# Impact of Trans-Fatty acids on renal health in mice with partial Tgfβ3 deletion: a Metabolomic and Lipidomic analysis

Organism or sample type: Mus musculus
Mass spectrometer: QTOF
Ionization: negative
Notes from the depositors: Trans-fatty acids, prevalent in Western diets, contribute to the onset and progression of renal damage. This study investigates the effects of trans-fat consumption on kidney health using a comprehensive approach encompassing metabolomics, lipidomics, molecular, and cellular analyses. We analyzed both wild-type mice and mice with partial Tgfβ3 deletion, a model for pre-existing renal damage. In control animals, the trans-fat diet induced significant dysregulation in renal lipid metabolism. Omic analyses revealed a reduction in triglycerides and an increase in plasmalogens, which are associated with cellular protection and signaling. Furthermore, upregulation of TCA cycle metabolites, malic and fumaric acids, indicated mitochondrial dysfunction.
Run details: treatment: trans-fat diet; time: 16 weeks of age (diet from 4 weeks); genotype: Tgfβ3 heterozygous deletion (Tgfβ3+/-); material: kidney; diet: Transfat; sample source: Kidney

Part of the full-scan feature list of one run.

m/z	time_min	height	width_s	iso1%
1008.534	15.87	1.5e3	90	-
1014.708	15.89	3.4e3	14	60
1000.522	15.89	1.8e3	32	-
187.941	15.89	1.1e3	51	-
1044.509	15.89	9.8e2	36	-
68.996	15.90	1.2e3	75	-
126.936	15.90	1.1e3	15	-
150.010	15.90	1.1e3	73	-
910.454	15.92	1.4e3	34	-
960.543	15.92	1.0e3	43	-
152.979	15.92	9.5e2	32	-
966.562	15.94	2.4e3	48	-
352.858	15.94	2.0e3	38	-
735.475	15.94	1.9e3	12	55
816.601	15.94	1.1e3	31	-
846.457	15.95	1.2e3	22	-
845.451	15.95	1.0e3	17	-
188.948	15.95	9.9e2	30	-
90.998	15.97	2.0e3	32	-
968.562	15.97	1.3e3	21	-
847.653	15.97	1.2e3	20	-
848.584	15.97	1.1e3	15	-
850.567	15.99	1.7e3	69	-
704.552	15.99	1.4e3	23	-
1058.548	15.99	9.5e2	33	-
1007.538	16.00	2.0e3	45	-
871.572	16.02	2.8e3	18	-
313.078	16.02	1.9e3	223	-
962.141	16.02	1.7e3	115	72
984.536	16.02	1.6e3	54	-
762.551	16.02	1.5e3	4	-
928.528	16.04	1.1e3	10	-
105.014	16.05	2.2e3	48	-
1042.670	16.05	2.0e3	17	71
1015.546	16.05	1.0e3	41	-
978.130	16.07	3.8e3	124	59
903.113	16.07	2.2e3	122	86
818.586	16.07	2.2e3	35	52
718.537	16.07	2.2e3	17	54
974.566	16.07	1.4e3	35	74
96.939	16.07	1.1e3	55	-
869.567	16.07	1.1e3	7	84
907.586	16.09	2.6e3	29	-
930.646	16.09	1.2e3	14	-
799.547	16.09	1.1e3	32	-
703.545	16.10	2.1e3	25	-
915.579	16.10	1.2e3	17	-
851.572	16.10	1.1e3	58	-
902.113	16.12	2.9e3	127	-
149.907	16.14	1.0e3	37	-
295.990	16.14	9.7e2	12	-
262.858	16.14	9.6e2	40	-
913.579	16.15	3.9e3	20	57
872.614	16.15	1.6e3	20	-
114.949	16.15	1.0e3	12	-
94.918	16.15	9.7e2	28	-
1029.549	16.17	9.5e2	11	-
255.010	16.17	9.5e2	14	-
853.642	16.19	3.1e3	28	-
1028.056	16.19	1.9e3	11	115
221.025	16.19	1.6e3	123	-
819.535	16.19	1.2e3	15	-
727.474	16.22	3.3e3	16	44
871.609	16.22	2.6e3	18	-
774.398	16.22	2.5e3	22	46
967.555	16.22	1.6e3	69	72
891.599	16.22	1.1e3	26	-
762.369	16.24	2.7e3	21	45
777.474	16.24	1.8e3	13	44
739.496	16.24	1.5e3	21	-
768.447	16.24	1.4e3	18	-
725.480	16.24	1.2e3	16	-
137.899	16.24	1.1e3	57	-
754.477	16.25	3.0e3	18	34
796.398	16.25	1.5e3	17	-
806.426	16.25	1.3e3	13	-
758.419	16.25	1.2e3	23	-
782.426	16.27	3.7e3	18	44
98.939	16.27	1.1e3	77	-
751.470	16.27	1.1e3	26	-
114.949	16.27	1.0e3	14	-
890.593	16.30	2.2e3	31	-
1152.761	16.32	2.1e3	12	77
162.839	16.32	9.4e2	12	-
946.587	16.34	3.6e3	18	61
826.640	16.34	2.3e3	16	-
978.512	16.34	1.8e3	22	65
977.522	16.34	1.3e3	53	-
86.954	16.34	1.2e3	26	-
936.525	16.35	1.6e3	45	-
922.484	16.35	1.5e3	38	-
444.973	16.35	1.0e3	151	-
952.516	16.35	1.0e3	18	-
376.928	16.35	1.0e3	51	-
311.962	16.35	9.5e2	29	-
910.518	16.37	3.8e3	19	-
927.571	16.39	1.2e3	36	-
919.467	16.40	3.1e3	16	-
988.462	16.40	2.1e3	15	49
904.508	16.40	1.5e3	25	-
905.499	16.40	1.4e3	19	48
928.533	16.40	1.3e3	7	-
1004.518	16.40	1.1e3	37	-
1056.450	16.40	1.1e3	17	-
920.554	16.40	1.0e3	43	-
860.542	16.42	3.5e3	15	57
859.590	16.42	3.5e3	41	-
874.579	16.42	2.8e3	23	54
911.524	16.42	2.2e3	14	-
956.514	16.42	9.7e2	29	-
923.490	16.42	9.6e2	7	-
987.458	16.44	1.2e3	16	-
1005.537	16.44	1.2e3	11	-
937.520	16.44	1.2e3	29	-
972.492	16.44	1.1e3	15	-
202.929	16.44	1.1e3	42	-
942.560	16.44	1.1e3	21	-
994.557	16.44	9.6e2	48	-
1175.775	16.45	3.2e3	14	82
795.565	16.45	1.6e3	53	-
925.594	16.45	1.5e3	51	-
862.527	16.45	1.2e3	16	-
859.527	16.45	1.2e3	30	-
874.473	16.45	1.0e3	14	-
1002.708	16.45	9.6e2	9	-
150.962	16.45	9.5e2	8	-
926.570	16.47	2.0e3	46	-
761.490	16.50	1.7e3	15	-
225.006	16.52	1.2e3	21	-
872.562	16.52	1.0e3	22	-
731.575	16.52	9.7e2	24	-
846.666	16.54	3.5e3	13	58
963.459	16.54	1.3e3	17	-
937.479	16.54	1.2e3	21	-
814.546	16.54	1.2e3	18	-
871.470	16.54	1.0e3	21	-
924.590	16.55	2.7e3	47	-
964.462	16.55	2.0e3	16	57
795.542	16.55	1.8e3	10	-
888.549	16.55	1.4e3	25	-
848.538	16.55	9.9e2	15	-
730.572	16.57	2.0e3	39	-
1032.450	16.59	1.0e3	13	74
74.991	16.59	1.0e3	11	-
938.526	16.59	1.0e3	10	-
990.708	16.60	3.0e3	13	51
954.508	16.60	1.7e3	17	57
880.512	16.60	1.6e3	18	-
912.529	16.60	1.5e3	36	-
852.654	16.60	1.5e3	14	-
824.546	16.60	1.5e3	58	65
966.467	16.60	1.1e3	16	-
949.589	16.60	1.1e3	71	-
864.531	16.60	1.0e3	4	-
889.475	16.62	1.2e3	17	86
933.469	16.62	1.0e3	36	-
890.477	16.62	1.0e3	12	-
881.502	16.64	1.4e3	15	-
850.468	16.64	1.0e3	12	-
948.498	16.65	1.0e3	21	-
872.483	16.65	1.0e3	21	-
879.514	16.65	9.9e2	21	-
874.599	16.67	3.2e3	15	58
729.473	16.67	2.6e3	13	-
908.596	16.67	1.1e3	75	-
948.589	16.69	1.9e3	71	-
748.398	16.70	2.3e3	16	-
738.369	16.70	1.6e3	13	50
758.425	16.70	1.2e3	16	-
878.513	16.72	1.4e3	49	-
793.601	16.74	1.8e3	14	-
888.468	16.74	1.2e3	41	-
730.476	16.74	1.1e3	10	-
798.645	16.75	1.6e3	14	57
703.476	16.75	1.3e3	13	-
749.402	16.75	1.0e3	12	-
844.605	16.75	1.0e3	7	-
844.650	16.77	3.5e3	12	50
872.681	16.77	1.5e3	23	61
801.415	16.77	1.2e3	21	-
1036.992	16.77	9.6e2	72	-
788.385	16.79	3.7e3	24	-
799.417	16.79	2.9e3	23	-
790.383	16.79	2.6e3	25	46
751.493	16.79	1.5e3	15	-
845.550	16.79	1.2e3	46	-
1032.719	16.80	2.4e3	13	68
795.467	16.80	1.1e3	12	-
96.939	16.80	1.1e3	12	-
765.513	16.82	1.8e3	20	-
986.714	16.82	9.5e2	7	-
789.388	16.84	1.8e3	24	-
1024.660	16.84	1.3e3	15	64
930.576	16.84	1.1e3	19	-
868.607	16.84	1.0e3	26	-
940.494	16.84	9.8e2	11	-
481.973	16.85	1.2e3	232	-
899.635	16.85	9.7e2	19	-
800.413	16.87	2.6e3	25	-
876.677	16.87	1.9e3	13	59
803.489	16.89	2.9e3	15	52
835.618	16.89	2.9e3	42	-
932.598	16.89	2.1e3	47	-
812.385	16.89	1.7e3	18	-
737.490	16.90	2.6e3	12	47
832.442	16.90	2.2e3	14	-
777.489	16.90	2.0e3	13	49
801.561	16.90	1.6e3	29	-
975.571	16.90	1.5e3	35	63
902.600	16.90	1.5e3	56	-
769.621	16.90	1.1e3	30	-
814.384	16.92	1.2e3	19	-
225.006	16.92	1.2e3	8	-
294.181	16.92	1.1e3	14	-
239.904	16.92	9.6e2	35	-
822.413	16.94	2.8e3	15	48
965.616	16.94	1.7e3	26	55
974.567	16.94	1.5e3	40	-
969.581	16.94	1.4e3	40	-
706.561	16.94	1.1e3	5	-
1178.777	16.94	9.8e2	10	-
688.588	16.95	3.1e3	15	49
833.446	16.95	1.3e3	13	-
828.094	16.97	2.4e3	198	-
830.093	16.97	1.5e3	186	60
860.542	16.97	1.1e3	36	-
968.577	16.99	2.2e3	42	-
800.558	16.99	2.2e3	29	-
822.578	16.99	1.3e3	36	-
933.600	16.99	1.1e3	46	-
96.939	16.99	1.1e3	23	-
207.975	16.99	9.8e2	59	-
887.563	17.00	1.3e3	51	-
168.989	17.00	9.6e2	36	-
964.138	17.02	1.2e3	125	-
772.581	17.04	1.6e3	31	-
166.994	17.04	1.1e3	127	-
771.572	17.05	1.8e3	29	-
1009.553	17.05	1.5e3	33	79
948.161	17.05	9.9e2	121	-
866.622	17.07	3.6e3	94	-
968.101	17.07	1.9e3	93	-
1022.177	17.07	1.4e3	211	94
886.549	17.07	1.1e3	33	-
160.842	17.07	1.0e3	21	-
702.543	17.09	2.5e3	18	-
1037.157	17.09	2.0e3	181	-
1051.151	17.10	3.7e3	175	-
966.100	17.10	2.3e3	13	-
829.095	17.12	1.7e3	219	-
295.992	17.12	1.2e3	46	-
980.129	17.12	1.2e3	122	-
703.547	17.14	1.2e3	18	-
225.007	17.14	1.0e3	7	-
1198.802	17.15	1.1e3	12	84
967.103	17.17	1.6e3	114	-
851.676	17.17	1.1e3	16	-
129.936	17.19	1.1e3	68	-
848.656	17.20	1.1e3	32	-
121.030	17.20	1.0e3	19	-
960.602	17.22	2.4e3	18	53
1001.586	17.22	1.2e3	47	-
281.985	17.22	1.1e3	19	-
527.447	17.24	1.1e3	17	-
927.578	17.24	9.7e2	9	-
847.653	17.25	2.0e3	34	-
884.621	17.25	1.1e3	109	-
704.558	17.25	1.1e3	21	-
729.490	17.27	3.8e3	16	46
114.949	17.27	1.1e3	32	-
741.511	17.29	2.0e3	14	46
1084.710	17.29	1.3e3	11	-
766.383	17.30	3.9e3	18	45
760.434	17.30	2.1e3	15	49
770.463	17.30	1.7e3	15	57
845.550	17.32	1.5e3	20	-
727.495	17.32	1.2e3	13	-
885.624	17.32	9.6e2	20	-
281.985	17.34	1.1e3	12	-
860.680	17.34	1.0e3	11	-
210.949	17.34	1.0e3	15	-
815.569	17.34	9.7e2	24	-
224.965	17.35	2.3e3	180	-
844.547	17.37	2.6e3	18	-
685.562	17.37	1.3e3	24	-
1000.582	17.37	1.3e3	55	-
756.075	17.37	1.3e3	411	-
202.930	17.37	1.0e3	9	-
1337.867	17.37	9.9e2	8	-
740.084	17.39	9.6e2	50	-
883.624	17.40	2.5e3	72	-
233.861	17.42	9.8e2	29	-
447.976	17.44	2.2e3	55	-
144.942	17.45	1.0e3	11	-
824.428	17.45	9.7e2	10	-
924.647	17.49	2.7e3	40	35
1038.154	17.49	1.7e3	197	-
329.029	17.49	1.3e3	69	-
201.896	17.49	1.1e3	205	-
449.972	17.49	1.1e3	26	-
814.565	17.50	1.7e3	39	-
894.083	17.50	1.0e3	50	-
176.909	17.50	1.0e3	93	-
1042.121	17.52	2.0e3	173	72
956.608	17.52	1.3e3	18	-
746.046	17.52	9.9e2	13	-
681.578	17.54	3.2e3	13	46
876.687	17.54	2.5e3	30	-
270.971	17.54	2.2e3	146	-
1026.128	17.54	1.5e3	62	-
301.932	17.54	1.2e3	54	-
749.528	17.54	1.1e3	25	-
355.029	17.55	3.5e3	53	-
654.560	17.55	2.8e3	13	43
618.583	17.55	1.8e3	11	-
521.993	17.55	1.2e3	50	-
926.606	17.55	1.0e3	29	-
820.064	17.55	1.0e3	40	-
734.555	17.55	1.0e3	8	-
130.943	17.55	9.5e2	13	-
281.007	17.57	3.7e3	38	-
328.956	17.57	2.1e3	31	-
746.526	17.57	1.7e3	16	-
761.509	17.57	1.2e3	10	-
743.448	17.57	1.2e3	11	-
98.938	17.57	1.1e3	61	-
429.047	17.57	1.1e3	23	-
680.057	17.59	3.1e3	118	-
1036.156	17.59	2.1e3	201	-
1040.127	17.59	2.0e3	55	-
732.576	17.59	1.9e3	14	45
755.077	17.59	1.7e3	361	-
1028.123	17.59	1.4e3	72	-
596.010	17.59	1.3e3	53	-
1027.127	17.59	1.3e3	49	-
534.019	17.59	1.3e3	113	-
991.632	17.60	1.4e3	41	59
356.029	17.60	1.1e3	48	-
744.048	17.60	1.0e3	51	-
1102.141	17.60	1.0e3	26	-
114.949	17.60	1.0e3	9	-
877.689	17.60	9.8e2	23	-
890.689	17.62	2.3e3	12	68
1054.147	17.62	1.4e3	175	-
670.029	17.62	1.3e3	52	-
892.086	17.62	1.2e3	64	80
797.553	17.62	9.5e2	14	-
845.682	17.64	1.5e3	8	-
256.935	17.64	1.3e3	46	-
1039.153	17.64	1.1e3	178	-
225.916	17.64	1.1e3	96	-
1024.171	17.64	1.1e3	101	-
969.101	17.65	1.2e3	110	-
684.614	17.67	3.5e3	11	49
848.430	17.67	2.2e3	10	51
730.570	17.67	2.2e3	24	40
829.505	17.67	1.9e3	9	47
838.402	17.67	1.6e3	11	-
252.997	17.67	1.5e3	118	-
840.401	17.67	1.2e3	8	-
876.623	17.69	3.5e3	16	60
198.892	17.69	1.0e3	38	-
858.458	17.70	1.6e3	9	54
1101.142	17.70	1.0e3	29	-
780.374	17.70	9.9e2	8	-
768.534	17.72	1.5e3	21	-
860.624	17.74	1.5e3	41	-
782.371	17.74	1.0e3	9	-
786.449	17.75	2.4e3	22	-
1070.701	17.75	1.4e3	14	72
846.559	17.75	1.4e3	29	-
1180.791	17.77	1.6e3	10	71
788.442	17.77	1.1e3	20	-
652.587	17.77	1.1e3	15	-
144.959	17.77	1.0e3	22	-
796.478	17.79	2.1e3	20	-
86.954	17.79	1.0e3	66	-
911.645	17.80	1.2e3	36	61
707.594	17.82	2.9e3	15	52
772.541	17.82	2.1e3	15	55
753.507	17.82	2.0e3	16	-
787.450	17.82	1.3e3	22	-
820.479	17.84	3.7e3	13	58
815.404	17.84	3.4e3	16	-
758.591	17.84	2.1e3	13	48
644.598	17.84	1.4e3	17	-
772.459	17.84	1.2e3	8	-
680.575	17.85	2.6e3	16	-
689.535	17.85	1.4e3	12	62
797.482	17.85	1.2e3	19	-
144.943	17.85	1.1e3	20	-
679.507	17.85	1.0e3	7	-
442.973	17.85	9.8e2	54	-
128.932	17.85	9.7e2	16	-
777.509	17.87	1.8e3	16	-
845.666	17.87	1.4e3	24	-
121.029	17.87	1.1e3	11	-
822.435	17.87	9.6e2	9	-
737.593	17.89	1.1e3	26	-
225.005	17.89	1.0e3	7	-
